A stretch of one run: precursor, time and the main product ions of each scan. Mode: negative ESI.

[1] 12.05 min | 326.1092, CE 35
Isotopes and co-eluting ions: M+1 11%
101.120[0.045]
102.006[0.042]
112.839[0.063]
113.880[0.027]
131.016[0.027]
144.931[0.235]
146.142[0.512]
182.931[0.421]
184.109[0.137]
187.217[0.092]
193.071[0.932]
193.951[1.000]
197.253[0.039]
198.046[0.137]
241.106[0.039]
249.929[0.263]
251.117[0.113]
261.039[0.092]
265.207[0.146]
266.107[0.644]
298.142[0.060]
308.031[0.166]

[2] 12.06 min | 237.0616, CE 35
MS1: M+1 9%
86.879[1.000]
128.999[0.484]
219.071[0.240]

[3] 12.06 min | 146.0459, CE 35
102.006[0.079]
127.971[1.000]

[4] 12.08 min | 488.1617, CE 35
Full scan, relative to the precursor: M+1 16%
145.172[0.225]
146.090[1.000]
237.105[0.020]
280.735[0.023]
341.051[0.063]
342.184[0.229]

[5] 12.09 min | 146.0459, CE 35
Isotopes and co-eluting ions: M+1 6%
102.032[0.080]
127.945[1.000]

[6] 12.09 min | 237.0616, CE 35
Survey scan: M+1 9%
86.954[1.000]
129.054[0.459]
218.990[0.217]

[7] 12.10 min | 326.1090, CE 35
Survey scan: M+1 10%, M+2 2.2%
128.063[0.177]
130.977[0.041]
131.997[0.030]
145.020[0.409]
146.125[1.000]
170.183[0.033]
183.012[0.582]
184.064[0.138]
192.988[0.315]
194.074[0.233]
197.184[0.052]
242.090[0.042]
251.054[0.039]
254.247[0.027]
264.920[0.054]
266.179[0.187]

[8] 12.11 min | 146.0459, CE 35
102.142[0.079]
127.941[1.000]

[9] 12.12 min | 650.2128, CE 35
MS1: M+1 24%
340.930[0.052]
383.249[0.222]
412.758[0.066]
442.369[0.039]
443.012[0.593]
503.144[1.000]
504.189[0.191]
632.075[0.089]

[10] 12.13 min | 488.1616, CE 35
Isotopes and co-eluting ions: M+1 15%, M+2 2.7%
145.908[1.000]
343.227[0.480]
344.263[0.307]

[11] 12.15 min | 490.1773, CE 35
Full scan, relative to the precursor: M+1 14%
145.987[1.000]
313.258[0.043]
343.307[0.472]
344.170[0.490]

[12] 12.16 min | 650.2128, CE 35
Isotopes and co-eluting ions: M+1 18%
383.107[0.203]
412.859[0.060]
443.039[0.453]
503.089[1.000]
504.299[0.104]
632.080[0.053]

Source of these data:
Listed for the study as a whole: Petroselinum crispum, blank sample
Mass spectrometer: LTQ-FT (Thermo Fisher Scientific)
Sample: treatment: greenhouse grown, 34S labeled; cultivar: Paramount; tissue: shoot; organism: Petroselinum crispum
Study: LC-MS analysis of parsley
